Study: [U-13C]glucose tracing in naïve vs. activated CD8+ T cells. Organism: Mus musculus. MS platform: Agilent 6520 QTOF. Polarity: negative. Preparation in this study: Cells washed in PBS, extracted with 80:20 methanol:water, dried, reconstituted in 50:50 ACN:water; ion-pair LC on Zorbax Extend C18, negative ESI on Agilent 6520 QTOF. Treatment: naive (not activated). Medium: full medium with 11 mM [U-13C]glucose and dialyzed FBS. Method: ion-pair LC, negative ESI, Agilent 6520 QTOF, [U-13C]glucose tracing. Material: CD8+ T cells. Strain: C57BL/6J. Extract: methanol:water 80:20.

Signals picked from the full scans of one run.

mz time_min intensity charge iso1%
295.001 0.07 1.2e3 - -
343.004 0.07 1.4e3 - -
337.011 0.08 1.2e3 - -
389.005 0.08 1.1e3 - -
331.006 0.09 1.1e3 - -
351.003 0.09 1.1e3 - -
359.002 0.10 1.2e3 - -
335.004 0.10 1.2e3 - -
264.996 0.11 1.5e3 - -
268.999 0.12 1.3e3 - -
441.004 0.12 1.1e3 - -
439.012 0.13 1.1e3 - -
209.007 0.13 1.5e3 - -
273.012 0.13 1.1e3 - -
218.996 0.14 1.1e3 - -
337.013 0.14 1.1e3 - -
329.000 0.14 1.1e3 - -
355.010 0.15 1.5e3 - -
180.986 0.15 1.2e3 - -
455.012 0.15 1.2e3 - -
441.011 0.15 1.1e3 - -
401.017 0.16 1.1e3 - -
307.006 0.17 1.3e3 - -
389.009 0.17 1.2e3 - -
305.012 0.17 1.2e3 - -
291.007 0.18 1.8e3 - -
273.014 0.18 1.3e3 - -
301.006 0.18 1.2e3 - -
473.018 0.18 1.1e3 - -
287.007 0.18 1.1e3 - -
180.991 0.18 1.4e3 - -
387.014 0.18 1.2e3 - -
417.019 0.18 1.1e3 - -
259.005 0.19 1.5e3 - -
319.004 0.19 1.4e3 - -
268.998 0.19 1.3e3 - -
393.008 0.20 1.3e3 - -
373.007 0.20 1.2e3 - -
395.005 0.20 1.1e3 - -
345.000 0.20 1.1e3 - -
187.045 0.21 1.4e3 - -
457.014 0.21 1.2e3 - -
403.017 0.21 1.1e3 - -
180.986 0.21 1.3e3 - -
355.010 0.22 1.5e3 - -
423.011 0.22 1.3e3 - -
321.007 0.22 1.1e3 - -
253.001 0.22 1.1e3 - -
325.009 0.22 1.1e3 - -
339.007 0.22 1.5e3 - -
118.992 0.22 1.3e3 - -
377.007 0.22 1.1e3 - -
187.041 0.23 1.2e3 - -
257.000 0.23 1.1e3 - -
379.000 0.23 1.2e3 - -
319.009 0.23 1.1e3 - -
269.001 0.24 1.2e3 - -
281.000 0.24 1.1e3 - -
337.010 0.24 1.3e3 - -
469.022 0.24 1.1e3 - -
409.009 0.24 1.1e3 - -
437.013 0.25 1.5e3 - -
218.992 0.25 1.3e3 - -
419.020 0.25 1.3e3 - -
325.001 0.25 1.2e3 - -
329.001 0.26 1.4e3 - -
415.015 0.27 1.1e3 - -
339.011 0.27 1.3e3 - -
487.018 0.27 1.1e3 - -
323.012 0.27 1.4e3 - -
264.996 0.27 1.4e3 - -
345.007 0.27 1.2e3 - -
387.016 0.27 1.1e3 - -
268.997 0.28 1.5e3 - -
323.009 0.28 1.4e3 - -
335.003 0.28 1.1e3 - -
285.003 0.28 1.1e3 - -
264.999 0.28 1.6e3 - -
276.997 0.28 1.6e3 - -
401.015 0.28 1.4e3 - -
325.007 0.28 1.4e3 - -
393.004 0.28 1.3e3 - -
483.017 0.29 1.1e3 - -
337.015 0.29 1.3e3 - -
383.017 0.29 1.1e3 - -
223.008 0.29 1.1e3 - -
457.018 0.29 1.1e3 - -
287.006 0.29 1.1e3 - -
291.011 0.30 1.7e3 - -
395.005 0.30 1.2e3 - -
469.023 0.30 1.2e3 - -
451.016 0.30 1.2e3 - -
223.010 0.30 1.1e3 - -
259.004 0.31 2.3e3 - -
473.014 0.31 1.1e3 - -
375.008 0.31 1.3e3 - -
377.008 0.31 1.2e3 - -
387.019 0.31 1.1e3 - -
323.012 0.32 1.9e3 - -
170.945 0.32 1.7e3 - -
385.005 0.32 1.2e3 - -
421.017 0.32 1.1e3 - -
357.005 0.32 1.4e3 - -
321.008 0.33 1.5e3 - -
431.011 0.33 1.2e3 - -
305.009 0.33 1.2e3 - -
281.003 0.33 1.2e3 - -
439.015 0.33 1.2e3 - -
247.001 0.33 1.1e3 - -
230.999 0.33 1.1e3 - -
359.005 0.33 1.6e3 - -
327.000 0.34 1.5e3 - -
435.013 0.34 1.2e3 - -
218.996 0.35 1.1e3 - -
341.010 0.35 1.5e3 - -
187.047 0.35 1.5e3 - -
471.017 0.35 1.1e3 - -
241.008 0.36 1.7e3 - -
337.013 0.36 1.2e3 - -
180.989 0.36 1.6e3 - -
295.000 0.36 1.3e3 - -
415.021 0.36 1.1e3 - -
363.009 0.37 1.1e3 - -
395.004 0.37 1.1e3 - -
244.994 0.37 2.2e3 - -
251.002 0.37 1.1e3 - -
391.007 0.37 1.4e3 - -
247.004 0.37 1.3e3 - -
269.002 0.37 1.3e3 - -
287.006 0.37 1.2e3 - -
385.008 0.37 1.1e3 - -
323.010 0.38 1.8e3 - -
177.001 0.38 1.7e3 - -
455.015 0.38 1.3e3 - -
357.009 0.39 1.3e3 - -
319.004 0.39 1.3e3 - -
419.017 0.39 1.3e3 - -
327.001 0.39 1.2e3 - -
331.004 0.39 1.1e3 - -
305.007 0.40 1.3e3 - -
469.016 0.40 1.2e3 - -
303.008 0.40 1.1e3 - -
329.005 0.40 1.1e3 - -
381.006 0.40 1.1e3 - -
425.011 0.40 1.1e3 - -
307.005 0.40 1.3e3 - -
343.006 0.41 1.8e3 - -
218.992 0.41 1.4e3 - -
325.001 0.41 1.3e3 - -
252.999 0.41 1.1e3 - -
273.016 0.42 1.6e3 - -
337.016 0.42 1.3e3 - -
341.007 0.43 1.9e3 - -
247.000 0.43 1.1e3 - -
415.015 0.43 1.1e3 - -
427.011 0.43 1.1e3 - -
276.999 0.43 1.8e3 - -
384.999 0.43 1.2e3 - -
335.003 0.43 1.1e3 - -
256.998 0.44 1.2e3 - -
283.008 0.44 1.1e3 - -
381.012 0.44 1.2e3 - -
225.002 0.44 1.1e3 - -
353.012 0.44 1.1e3 - -
273.014 0.44 1.1e3 - -
251.005 0.44 1.1e3 - -
449.015 0.44 1.2e3 - -
327.006 0.44 1.1e3 - -
357.009 0.45 1.3e3 - -
379.004 0.45 1.3e3 - -
269.000 0.45 1.2e3 - -
403.011 0.45 1.2e3 - -
230.997 0.46 1.1e3 - -
278.996 0.47 1.1e3 - -
345.004 0.47 1.1e3 - -
393.008 0.48 1.4e3 - -
281.001 0.48 1.2e3 - -
353.006 0.48 1.1e3 - -
241.008 0.48 1.8e3 - -
301.011 0.48 1.3e3 - -
417.015 0.48 1.2e3 - -
295.003 0.48 1.1e3 - -
333.009 0.48 1.2e3 - -
264.995 0.49 1.3e3 - -
223.011 0.49 1.1e3 - -
431.015 0.50 1.1e3 - -
291.009 0.50 1.9e3 - -
325.004 0.50 1.3e3 - -
162.992 0.50 1.3e3 - -
321.011 0.50 1.3e3 - -
395.008 0.50 1.3e3 - -
331.005 0.50 1.1e3 - -
180.988 0.51 1.5e3 - -
187.046 0.51 1.4e3 - -
269.003 0.51 1.4e3 - -
218.994 0.52 1.2e3 - -
351.009 0.52 1.2e3 - -
335.003 0.52 1.1e3 - -
391.006 0.52 1.4e3 - -
387.014 0.52 1.3e3 - -
395.011 0.53 1.2e3 - -
341.010 0.53 1.6e3 - -
419.018 0.53 1.1e3 - -
337.010 0.54 1.3e3 - -
421.018 0.54 1.1e3 - -
223.012 0.54 1.1e3 - -
473.013 0.54 1.1e3 - -
363.010 0.54 1.1e3 - -
307.008 0.54 1.1e3 - -
383.013 0.55 1.2e3 - -
305.016 0.55 1.2e3 - -
419.022 0.55 1.1e3 - -
251.003 0.55 1.1e3 - -
325.008 0.55 1.3e3 - -
389.008 0.55 1.2e3 - -
229.000 0.55 1.1e3 - -
381.010 0.55 1.1e3 - -
349.009 0.56 1.1e3 - -
273.018 0.56 1.3e3 - -
301.007 0.56 1.2e3 - -
289.006 0.56 1.1e3 - -
323.010 0.57 1.6e3 - -
273.012 0.57 1.3e3 - -
257.000 0.57 1.2e3 - -
294.999 0.57 1.3e3 - -
451.018 0.57 1.1e3 - -
321.008 0.58 1.3e3 - -
327.006 0.58 1.1e3 - -
127.006 0.58 1.1e3 - -
311.005 0.58 1.1e3 - -
244.995 0.59 2.3e3 - -
309.004 0.59 1.7e3 - -
379.003 0.59 1.2e3 - -
363.009 0.59 1.1e3 - -
291.009 0.59 1.9e3 - -
339.008 0.59 1.6e3 - -
307.004 0.60 1.2e3 - -
130.993 0.60 1.7e3 - -
305.011 0.60 1.3e3 - -
162.990 0.60 1.3e3 - -
487.019 0.60 1.2e3 - -
278.999 0.60 1.2e3 - -
317.006 0.61 1.2e3 - -
301.007 0.61 1.3e3 - -
393.008 0.61 1.3e3 - -
268.999 0.61 1.2e3 - -
228.996 0.61 1.1e3 - -
238.996 0.62 1.1e3 - -
387.016 0.62 1.2e3 - -
223.014 0.62 1.2e3 - -
209.006 0.63 1.6e3 - -
180.988 0.63 1.3e3 - -
319.007 0.63 1.1e3 - -
501.026 0.63 1.1e3 - -
381.006 0.63 1.1e3 - -
230.999 0.63 1.1e3 - -
337.015 0.64 1.2e3 - -
228.999 0.64 1.1e3 - -
405.014 0.65 1.4e3 - -
367.011 0.65 1.1e3 - -
469.024 0.65 1.1e3 - -
187.046 0.65 1.5e3 - -
307.007 0.65 1.3e3 - -
225.001 0.65 1.2e3 - -
343.007 0.65 1.8e3 - -
385.001 0.66 1.1e3 - -
218.994 0.66 1.1e3 - -
276.999 0.67 2.0e3 - -
375.008 0.67 1.5e3 - -
389.012 0.68 1.2e3 - -
299.007 0.68 1.1e3 - -
373.011 0.68 1.6e3 - -
319.007 0.68 1.1e3 - -
241.011 0.68 1.5e3 - -
301.014 0.68 1.1e3 - -
191.012 0.69 1.2e3 - -
257.001 0.69 1.1e3 - -
339.008 0.69 1.4e3 - -
289.010 0.69 1.2e3 - -
435.012 0.69 1.1e3 - -
333.010 0.70 1.1e3 - -
269.000 0.70 1.2e3 - -
326.193 0.70 1.1e3 - -
241.009 0.70 1.9e3 - -
351.010 0.70 1.3e3 - -
329.004 0.70 1.2e3 - -
357.008 0.71 1.4e3 - -
379.001 0.71 1.2e3 - -
327.004 0.71 1.2e3 - -
325.006 0.71 1.4e3 - -
337.013 0.72 1.3e3 - -
371.010 0.72 1.1e3 - -
355.013 0.72 1.8e3 - -
437.012 0.72 1.3e3 - -
321.009 0.72 1.3e3 - -
333.014 0.72 1.1e3 - -
277.000 0.73 1.3e3 - -
399.017 0.73 1.1e3 - -
244.994 0.74 1.6e3 - -
331.000 0.74 1.1e3 - -
341.008 0.74 1.5e3 - -
209.005 0.74 1.5e3 - -
373.006 0.74 1.4e3 - -
453.016 0.74 1.2e3 - -
287.006 0.74 1.1e3 - -
379.007 0.75 1.2e3 - -
343.005 0.75 1.7e3 - -
325.007 0.75 1.4e3 - -
278.997 0.75 1.1e3 - -
305.011 0.76 1.1e3 - -
162.993 0.76 1.3e3 - -
419.022 0.76 1.1e3 - -
403.015 0.77 1.1e3 - -
419.017 0.78 1.2e3 - -
389.011 0.78 1.1e3 - -
455.011 0.78 1.1e3 - -
276.997 0.78 1.5e3 - -
449.020 0.78 1.1e3 - -
319.004 0.78 1.1e3 - -
451.018 0.78 1.1e3 - -
307.002 0.78 1.1e3 - -
180.985 0.79 1.5e3 - -
301.004 0.79 1.1e3 - -
437.018 0.79 1.2e3 - -
297.157 0.79 1.1e3 - -
423.013 0.80 1.1e3 - -
373.010 0.80 1.6e3 - -
391.007 0.80 1.3e3 - -
411.012 0.80 1.1e3 - -
309.002 0.81 1.6e3 - -
331.005 0.81 1.1e3 - -
276.999 0.81 1.4e3 - -
351.010 0.81 1.2e3 - -
417.015 0.82 1.1e3 - -
323.012 0.82 1.6e3 - -
287.009 0.83 1.1e3 - -
187.047 0.84 1.5e3 - -
307.007 0.84 1.2e3 - -
339.204 0.85 2.2e3 - -
357.006 0.85 1.3e3 - -
273.015 0.85 1.2e3 - -
145.041 0.85 1.1e3 - -
244.993 0.85 1.7e3 - -
180.989 0.86 1.4e3 - -
225.004 0.86 1.1e3 - -
337.016 0.87 1.2e3 - -
333.008 0.87 1.1e3 - -
457.014 0.87 1.1e3 - -
309.001 0.87 1.3e3 - -
375.007 0.87 1.1e3 - -
357.009 0.87 1.2e3 - -
379.006 0.87 1.2e3 - -
162.837 0.88 1.2e3 - -
275.171 0.88 1.3e3 - -
335.006 0.88 1.1e3 - -
264.997 0.89 1.3e3 - -
391.007 0.89 1.4e3 - -
267.008 0.90 1.1e3 - -
307.007 0.90 1.1e3 - -
339.005 0.91 1.2e3 - -
393.005 0.91 1.2e3 - -
305.012 0.91 1.2e3 - -
117.018 0.93 1.3e3 - -
309.005 0.93 1.2e3 - -
323.007 0.94 1.4e3 - -
325.005 0.94 1.2e3 - -
241.008 0.95 1.3e3 - -
209.004 0.96 1.4e3 - -
162.991 0.96 1.1e3 - -
341.004 0.96 1.1e3 - -
437.016 0.96 1.3e3 - -
170.945 0.97 2.0e3 - -
375.009 0.97 1.3e3 - -
160.843 0.98 1.2e3 - -
297.156 0.99 1.2e3 - -
379.007 1.00 1.1e3 - -
244.999 1.01 1.2e3 - -
301.017 1.02 1.1e3 - -
180.986 1.02 1.2e3 - -
341.003 1.04 1.3e3 - -
375.012 1.04 1.1e3 - -
325.006 1.06 1.2e3 - -
391.006 1.07 1.2e3 - -
384.941 1.07 1.1e3 - -
361.001 1.08 1.9e3 - -
246.998 1.08 1.2e3 - -
423.008 1.09 1.1e3 - -
355.011 1.09 1.6e3 - -
393.009 1.09 1.3e3 - -
323.011 1.09 1.2e3 - -
194.996 1.10 1.6e3 - -
373.008 1.12 1.2e3 - -
197.963 1.12 1.1e3 - -
375.010 1.14 1.5e3 - -
411.004 1.15 1.1e3 - -
170.945 1.15 2.2e3 - -
457.014 1.15 1.2e3 - -
197.966 1.15 1.2e3 - -
357.008 1.15 1.1e3 - -
339.006 1.16 1.2e3 - -
